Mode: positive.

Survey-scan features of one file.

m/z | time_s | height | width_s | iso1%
672.530 | 870 | 3.4e1 | 7 | -
516.458 | 870 | 2.8e1 | 5 | -
182.964 | 871 | 1.1e2 | 5 | -
498.398 | 871 | 5.2e1 | 3 | -
335.279 | 871 | 4.4e1 | 12 | -
454.376 | 871 | 5.8e1 | 5 | -
141.960 | 871 | 4.6e1 | 16 | -
422.372 | 871 | 3.6e1 | 7 | -
396.338 | 871 | 3.5e1 | 4 | -
377.319 | 871 | 3.1e1 | 4 | -
674.485 | 871 | 3.0e1 | 4 | -
542.431 | 872 | 4.6e1 | 8 | -
600.480 | 872 | 4.2e1 | 9 | -
655.280 | 872 | 2.8e1 | 4 | -
401.295 | 872 | 3.7e1 | 5 | -
477.421 | 872 | 3.6e1 | 10 | -
419.346 | 872 | 3.3e1 | 11 | -
508.483 | 872 | 3.0e1 | 8 | -
451.410 | 872 | 2.9e1 | 4 | -
658.520 | 873 | 8.2e1 | 16 | -
144.982 | 873 | 3.9e1 | 5 | -
436.390 | 873 | 3.8e1 | 8 | -
534.502 | 873 | 3.6e1 | 7 | -
530.459 | 873 | 3.6e1 | 6 | -
562.523 | 874 | 3.5e1 | 10 | -
586.479 | 874 | 3.4e1 | 6 | -
494.477 | 874 | 2.9e1 | 7 | 86
223.990 | 874 | 9.0e1 | 47 | -
572.446 | 874 | 5.6e1 | 7 | -
615.490 | 874 | 4.2e1 | 10 | -
475.408 | 874 | 3.9e1 | 7 | -
401.284 | 874 | 3.4e1 | 4 | -
149.025 | 875 | 4.4e1 | 22 | -
366.329 | 875 | 4.3e1 | 6 | -
156.994 | 875 | 3.4e1 | 8 | -
552.548 | 875 | 3.1e1 | 8 | -
424.375 | 875 | 7.5e1 | 17 | -
465.415 | 875 | 4.5e1 | 7 | -
445.327 | 875 | 3.8e1 | 8 | -
379.302 | 875 | 3.4e1 | 4 | -
479.443 | 875 | 3.2e1 | 4 | -
538.527 | 875 | 2.8e1 | 4 | -
367.196 | 876 | 3.9e1 | 9 | -
502.441 | 876 | 3.4e1 | 13 | -
380.334 | 876 | 2.9e1 | 4 | -
440.425 | 876 | 4.3e1 | 6 | -
482.413 | 877 | 1.0e2 | 10 | -
436.383 | 877 | 3.9e1 | 6 | -
659.517 | 877 | 3.5e1 | 10 | -
439.392 | 877 | 4.4e1 | 9 | -
423.348 | 877 | 3.9e1 | 4 | -
674.468 | 877 | 3.8e1 | 3 | -
174.958 | 877 | 3.7e1 | 4 | -
223.989 | 878 | 8.3e1 | 11 | -
465.403 | 878 | 4.6e1 | 4 | -
113.966 | 878 | 3.9e1 | 41 | -
313.905 | 878 | 3.0e1 | 6 | -
484.389 | 878 | 9.0e1 | 11 | -
512.414 | 878 | 5.1e1 | 14 | -
335.282 | 878 | 3.9e1 | 7 | -
165.991 | 878 | 3.5e1 | 19 | -
494.810 | 878 | 2.8e1 | 4 | -
424.376 | 879 | 6.9e1 | 10 | -
464.420 | 879 | 6.0e1 | 7 | -
394.350 | 879 | 4.5e1 | 8 | -
571.472 | 879 | 4.2e1 | 4 | -
421.351 | 879 | 3.7e1 | 4 | -
436.393 | 879 | 3.4e1 | 5 | -
703.561 | 879 | 3.1e1 | 4 | -
145.960 | 879 | 3.0e1 | 4 | -
530.467 | 880 | 3.3e1 | 6 | -
478.434 | 880 | 7.2e1 | 8 | -
702.551 | 880 | 5.3e1 | 3 | -
379.310 | 880 | 3.5e1 | 5 | -
485.392 | 880 | 3.3e1 | 13 | -
410.357 | 881 | 7.3e1 | 12 | -
454.443 | 881 | 4.2e1 | 5 | -
144.985 | 881 | 4.1e1 | 13 | -
241.886 | 881 | 3.7e1 | 5 | -
468.455 | 881 | 5.3e1 | 5 | -
154.978 | 881 | 3.9e1 | 3 | -
426.408 | 881 | 3.2e1 | 7 | -
481.462 | 881 | 2.8e1 | 4 | -
637.310 | 882 | 8.0e1 | 5 | -
284.918 | 882 | 4.7e1 | 5 | -
600.479 | 882 | 3.8e1 | 7 | -
588.546 | 882 | 2.8e1 | 5 | -
746.573 | 882 | 4.4e1 | 12 | -
532.492 | 882 | 4.1e1 | 4 | -
445.322 | 882 | 3.9e1 | 6 | -
566.565 | 883 | 3.7e1 | 14 | -
477.432 | 883 | 3.7e1 | 5 | -
507.469 | 883 | 3.0e1 | 6 | -
313.903 | 883 | 2.9e1 | 4 | -
482.427 | 883 | 8.8e1 | 2 | -
628.504 | 883 | 4.1e1 | 16 | -
450.404 | 883 | 4.0e1 | 6 | -
550.526 | 883 | 3.5e1 | 5 | -
746.566 | 884 | 4.5e1 | 3 | -
546.502 | 884 | 3.2e1 | 5 | -
256.266 | 884 | 9.0e1 | 11 | -
466.433 | 884 | 7.6e1 | 26 | -
469.322 | 884 | 4.9e1 | 11 | -
506.468 | 884 | 4.6e1 | 17 | -
421.362 | 884 | 3.3e1 | 5 | -
658.513 | 885 | 7.5e1 | 5 | -
498.402 | 885 | 5.7e1 | 10 | -
476.428 | 885 | 5.7e1 | 8 | -
556.458 | 885 | 5.5e1 | 7 | -
536.519 | 885 | 3.4e1 | 6 | -
703.556 | 885 | 3.0e1 | 8 | -
512.420 | 885 | 5.8e1 | 7 | -
494.462 | 885 | 5.1e1 | 3 | -
527.430 | 885 | 4.3e1 | 7 | -
590.564 | 885 | 3.2e1 | 5 | -
149.025 | 886 | 4.3e1 | 15 | -
465.395 | 886 | 3.9e1 | 3 | -
526.439 | 886 | 9.0e1 | 6 | -
243.887 | 886 | 5.9e1 | 18 | -
408.360 | 886 | 5.5e1 | 7 | -
394.353 | 886 | 3.7e1 | 6 | -
491.431 | 886 | 3.5e1 | 4 | -
158.966 | 886 | 3.1e1 | 3 | -
571.461 | 887 | 4.1e1 | 7 | -
439.399 | 887 | 3.0e1 | 4 | -
391.291 | 887 | 2.9e1 | 10 | -
480.451 | 887 | 6.8e1 | 7 | -
488.422 | 887 | 3.9e1 | 11 | -
442.443 | 887 | 2.9e1 | 3 | -
426.417 | 887 | 2.9e1 | 5 | -
475.412 | 888 | 4.6e1 | 8 | -
422.375 | 888 | 4.6e1 | 8 | -
487.376 | 888 | 3.9e1 | 8 | -
606.589 | 888 | 3.6e1 | 8 | -
485.395 | 888 | 3.4e1 | 7 | -
548.520 | 888 | 3.4e1 | 7 | -
608.615 | 888 | 2.8e1 | 8 | -
518.468 | 888 | 4.6e1 | 14 | -
490.441 | 889 | 5.7e1 | 21 | -
584.485 | 889 | 5.0e1 | 12 | -
592.577 | 889 | 3.2e1 | 7 | -
449.389 | 889 | 2.9e1 | 6 | -
551.527 | 889 | 2.9e1 | 4 | -
572.454 | 889 | 5.6e1 | 8 | -
502.434 | 890 | 4.8e1 | 9 | -
498.406 | 890 | 7.0e1 | 18 | -
445.328 | 890 | 4.3e1 | 7 | -
380.330 | 890 | 4.1e1 | 10 | -
408.365 | 890 | 4.1e1 | 4 | -
436.395 | 890 | 3.7e1 | 5 | -
505.457 | 890 | 3.6e1 | 11 | -
448.388 | 890 | 3.0e1 | 7 | -
760.576 | 890 | 3.0e1 | 3 | -
496.461 | 891 | 8.4e1 | 4 | -
556.447 | 891 | 5.6e1 | 4 | -
145.957 | 891 | 4.1e1 | 12 | -
521.486 | 891 | 4.0e1 | 9 | -
493.450 | 891 | 3.7e1 | 5 | -
462.407 | 891 | 3.6e1 | 7 | -
414.415 | 891 | 2.9e1 | 6 | -
534.505 | 891 | 4.0e1 | 8 | -
165.988 | 891 | 3.3e1 | 5 | -
410.351 | 892 | 7.7e1 | 8 | -
286.912 | 892 | 3.1e1 | 9 | -
512.414 | 892 | 6.3e1 | 5 | -
527.441 | 892 | 5.4e1 | 6 | -
532.480 | 892 | 4.9e1 | 9 | -
659.521 | 892 | 4.5e1 | 14 | -
174.959 | 892 | 4.2e1 | 5 | -
479.452 | 892 | 3.9e1 | 5 | -
245.884 | 892 | 3.7e1 | 4 | -
490.440 | 893 | 7.0e1 | 6 | -
379.313 | 893 | 4.6e1 | 4 | -
536.520 | 893 | 4.6e1 | 3 | -
502.444 | 893 | 4.5e1 | 4 | -
491.429 | 893 | 3.4e1 | 6 | -
540.448 | 894 | 5.7e1 | 24 | -
576.551 | 894 | 4.0e1 | 7 | -
503.436 | 894 | 3.7e1 | 8 | -
533.477 | 894 | 3.6e1 | 5 | -
447.359 | 894 | 3.1e1 | 6 | -
658.519 | 894 | 7.9e1 | 9 | -
592.587 | 894 | 4.3e1 | 6 | -
145.955 | 894 | 4.2e1 | 6 | -
616.473 | 894 | 3.8e1 | 5 | -
497.483 | 894 | 3.2e1 | 6 | -
556.455 | 895 | 5.4e1 | 5 | -
466.437 | 895 | 9.6e1 | 8 | -
524.520 | 895 | 5.0e1 | 12 | -
494.817 | 895 | 3.4e1 | 6 | -
602.559 | 895 | 2.8e1 | 5 | -
517.459 | 895 | 2.8e1 | 4 | -
538.524 | 896 | 4.5e1 | 8 | -
156.991 | 896 | 3.5e1 | 16 | -
588.550 | 896 | 3.4e1 | 10 | -
473.374 | 896 | 2.9e1 | 5 | -
481.460 | 896 | 4.8e1 | 5 | -
628.504 | 896 | 3.9e1 | 6 | -
519.467 | 896 | 3.7e1 | 5 | -
491.438 | 896 | 3.7e1 | 8 | -
495.478 | 896 | 3.7e1 | 5 | -
467.438 | 897 | 4.6e1 | 7 | -
394.351 | 897 | 4.5e1 | 8 | -
576.560 | 897 | 4.1e1 | 4 | 56
574.540 | 897 | 3.4e1 | 6 | -
563.539 | 897 | 2.8e1 | 5 | -
592.574 | 897 | 4.5e1 | 6 | -
443.339 | 897 | 3.8e1 | 3 | -
141.961 | 898 | 6.6e1 | 18 | -
426.409 | 898 | 4.7e1 | 6 | -
604.587 | 898 | 4.5e1 | 5 | -
494.821 | 898 | 3.7e1 | 4 | -
286.907 | 898 | 3.2e1 | 4 | -
751.552 | 898 | 3.2e1 | 2 | -
614.492 | 898 | 9.7e1 | 28 | -
475.405 | 898 | 6.3e1 | 6 | -
283.279 | 898 | 5.2e1 | 4 | -
462.409 | 898 | 4.2e1 | 7 | -
540.547 | 898 | 3.7e1 | 11 | -
790.591 | 898 | 3.7e1 | 23 | -
435.367 | 898 | 3.2e1 | 8 | -
747.583 | 898 | 3.0e1 | 6 | -
466.434 | 899 | 1.0e2 | 18 | -
186.982 | 899 | 1.0e2 | 27 | -
618.594 | 899 | 3.2e1 | 5 | -
497.494 | 899 | 2.9e1 | 6 | -
542.448 | 899 | 6.6e1 | 3 | -
518.479 | 899 | 6.1e1 | 3 | -
523.493 | 899 | 4.5e1 | 4 | -
602.570 | 899 | 3.6e1 | 3 | -
543.461 | 899 | 3.5e1 | 3 | -
453.791 | 899 | 3.4e1 | 6 | -
559.499 | 899 | 2.8e1 | 9 | -
504.459 | 900 | 7.6e1 | 11 | -
512.421 | 900 | 6.9e1 | 9 | -
419.347 | 900 | 4.7e1 | 7 | -
620.626 | 900 | 3.9e1 | 5 | -
517.453 | 900 | 3.6e1 | 2 | -
357.263 | 900 | 3.3e1 | 10 | -
499.406 | 900 | 3.3e1 | 4 | -
408.361 | 900 | 6.6e1 | 8 | -
142.992 | 900 | 5.4e1 | 22 | -
746.571 | 900 | 5.3e1 | 9 | -
571.481 | 900 | 5.3e1 | 4 | -
380.333 | 900 | 5.1e1 | 4 | -
477.423 | 900 | 4.2e1 | 12 | -
449.386 | 900 | 3.2e1 | 6 | -
760.584 | 900 | 2.9e1 | 6 | -
572.453 | 901 | 6.2e1 | 5 | -
540.455 | 901 | 6.0e1 | 6 | -
522.500 | 901 | 5.8e1 | 17 | -
450.402 | 901 | 5.3e1 | 6 | -
149.025 | 901 | 5.3e1 | 10 | -
615.502 | 901 | 5.0e1 | 5 | -
422.378 | 901 | 4.8e1 | 8 | -
644.492 | 901 | 3.0e1 | 7 | -
477.414 | 901 | 3.0e1 | 6 | -
490.438 | 901 | 7.6e1 | 6 | -
578.562 | 901 | 6.0e1 | 9 | -
546.499 | 901 | 5.8e1 | 8 | -
560.520 | 901 | 4.6e1 | 5 | -
174.963 | 901 | 4.4e1 | 8 | -
488.410 | 901 | 4.4e1 | 3 | -
436.396 | 901 | 4.0e1 | 4 | -
624.639 | 901 | 3.5e1 | 4 | -
662.664 | 901 | 3.3e1 | 10 | -
437.380 | 901 | 3.0e1 | 4 | -
496.460 | 902 | 1.1e2 | 5 | -
424.372 | 902 | 7.7e1 | 17 | -
495.478 | 902 | 6.0e1 | 4 | -
590.562 | 902 | 5.7e1 | 8 | -
634.619 | 902 | 4.1e1 | 3 | -
447.374 | 902 | 3.9e1 | 5 | -
460.381 | 902 | 3.0e1 | 6 | -
476.430 | 902 | 5.7e1 | 10 | -
598.477 | 902 | 4.7e1 | 6 | -
391.286 | 902 | 3.9e1 | 8 | -
466.442 | 903 | 9.5e1 | 4 | -
548.513 | 903 | 7.5e1 | 8 | -
256.917 | 903 | 3.0e1 | 8 | -
530.466 | 903 | 6.7e1 | 3 | -
453.409 | 903 | 5.0e1 | 5 | -
411.363 | 903 | 4.3e1 | 3 | -
379.305 | 903 | 3.9e1 | 9 | -
349.275 | 903 | 3.4e1 | 3 | -
486.408 | 903 | 3.1e1 | 5 | -
243.885 | 904 | 8.8e1 | 4 | -
464.424 | 904 | 6.6e1 | 18 | -
145.958 | 904 | 6.1e1 | 12 | -
552.552 | 904 | 5.7e1 | 12 | -
149.955 | 904 | 5.3e1 | 38 | -
241.887 | 904 | 5.2e1 | 29 | -
491.444 | 904 | 5.1e1 | 10 | -
468.381 | 904 | 5.0e1 | 4 | -
479.441 | 904 | 4.9e1 | 6 | -
523.498 | 904 | 4.3e1 | 5 | -
576.551 | 904 | 4.3e1 | 4 | -
394.343 | 904 | 4.1e1 | 5 | -
513.419 | 904 | 3.9e1 | 4 | -
561.518 | 904 | 3.3e1 | 4 | -
581.579 | 904 | 3.2e1 | 4 | -
183.965 | 904 | 3.0e1 | 5 | -
429.330 | 904 | 2.9e1 | 4 | -
550.535 | 904 | 6.7e1 | 14 | 49
562.541 | 904 | 5.6e1 | 4 | -
632.614 | 904 | 4.5e1 | 5 | -
503.445 | 904 | 3.8e1 | 7 | -
716.557 | 904 | 3.6e1 | 5 | -
438.393 | 905 | 9.5e1 | 28 | -
485.392 | 905 | 5.3e1 | 9 | -
245.883 | 905 | 5.1e1 | 7 | -
487.384 | 905 | 4.8e1 | 7 | -
509.487 | 905 | 4.6e1 | 4 | -
618.604 | 905 | 4.5e1 | 5 | -
514.436 | 905 | 4.2e1 | 9 | -
636.647 | 905 | 4.8e1 | 5 | -
604.574 | 905 | 4.5e1 | 7 | -
442.440 | 905 | 3.9e1 | 8 | -
446.361 | 905 | 3.2e1 | 4 | -
338.344 | 905 | 2.9e1 | 4 | -
506.475 | 906 | 1.0e2 | 19 | -
702.543 | 906 | 7.5e1 | 19 | 40
606.593 | 906 | 5.7e1 | 10 | -
436.390 | 906 | 4.3e1 | 5 | -
554.572 | 906 | 3.9e1 | 8 | -
224.994 | 906 | 3.3e1 | 17 | -
291.262 | 906 | 3.0e1 | 4 | -
560.525 | 906 | 5.6e1 | 5 | -
479.434 | 906 | 5.2e1 | 5 | -
576.561 | 906 | 4.9e1 | 4 | -
545.473 | 906 | 4.1e1 | 4 | -
420.352 | 906 | 3.9e1 | 5 | -
526.533 | 906 | 3.7e1 | 5 | -
623.272 | 906 | 3.7e1 | 5 | -
500.418 | 906 | 3.5e1 | 5 | -
178.993 | 906 | 3.0e1 | 6 | -
448.388 | 906 | 3.0e1 | 3 | -
614.497 | 907 | 1.1e2 | 5 | -
478.442 | 907 | 8.6e1 | 26 | -
282.285 | 907 | 5.5e1 | 12 | -
172.987 | 907 | 5.2e1 | 5 | -
544.481 | 907 | 4.9e1 | 10 | -
453.418 | 907 | 4.7e1 | 3 | -
462.405 | 907 | 4.3e1 | 10 | -
419.334 | 907 | 3.8e1 | 8 | -
616.584 | 907 | 3.8e1 | 7 | -
439.387 | 907 | 3.4e1 | 3 | -
483.385 | 907 | 3.1e1 | 6 | -
498.502 | 907 | 5.3e1 | 10 | -
491.434 | 907 | 4.7e1 | 6 | -
441.362 | 907 | 4.7e1 | 6 | -
659.533 | 907 | 4.4e1 | 4 | -
286.906 | 907 | 4.3e1 | 8 | -
494.817 | 907 | 4.1e1 | 6 | -
568.594 | 907 | 3.6e1 | 6 | -
517.442 | 907 | 3.4e1 | 6 | -
338.339 | 907 | 2.9e1 | 6 | -
504.460 | 908 | 8.3e1 | 4 | -
115.967 | 908 | 8.0e1 | 40 | -
518.477 | 908 | 7.9e1 | 8 | -
548.519 | 908 | 7.7e1 | 4 | -
423.354 | 908 | 6.7e1 | 3 | -
149.027 | 908 | 5.8e1 | 20 | -
594.594 | 908 | 4.7e1 | 5 | -
443.343 | 908 | 4.0e1 | 4 | -
603.562 | 908 | 3.8e1 | 6 | -
648.636 | 908 | 3.1e1 | 4 | -
137.967 | 908 | 3.0e1 | 28 | -
848.639 | 908 | 3.0e1 | 6 | -
468.455 | 908 | 1.0e2 | 8 | -
542.451 | 908 | 8.2e1 | 4 | -
284.916 | 908 | 7.9e1 | 13 | -
142.993 | 908 | 7.3e1 | 24 | -
445.331 | 908 | 5.9e1 | 9 | -
484.488 | 908 | 5.2e1 | 8 | -
245.883 | 908 | 5.2e1 | 18 | -
616.476 | 908 | 4.9e1 | 3 | -
111.280 | 908 | 4.6e1 | 28 | -
111.327 | 908 | 3.7e1 | 19 | -
804.614 | 908 | 3.7e1 | 11 | -
635.632 | 908 | 3.5e1 | 6 | -
730.569 | 908 | 3.2e1 | 5 | -
428.424 | 908 | 3.1e1 | 16 | -
748.588 | 908 | 3.1e1 | 9 | -
183.969 | 908 | 3.0e1 | 13 | -
185.991 | 908 | 3.0e1 | 8 | -
153.956 | 908 | 2.8e1 | 10 | -
494.469 | 909 | 1.1e2 | 4 | -
524.515 | 909 | 7.4e1 | 12 | -
145.958 | 909 | 7.2e1 | 21 | -
507.469 | 909 | 6.1e1 | 20 | -
580.576 | 909 | 5.9e1 | 11 | -
746.576 | 909 | 5.7e1 | 7 | -
156.994 | 909 | 4.8e1 | 15 | -
456.450 | 909 | 4.8e1 | 5 | -
357.267 | 909 | 3.8e1 | 6 | -
474.403 | 909 | 3.7e1 | 4 | -
407.337 | 909 | 3.6e1 | 16 | -
486.398 | 909 | 3.2e1 | 8 | -
467.354 | 909 | 2.9e1 | 5 | -
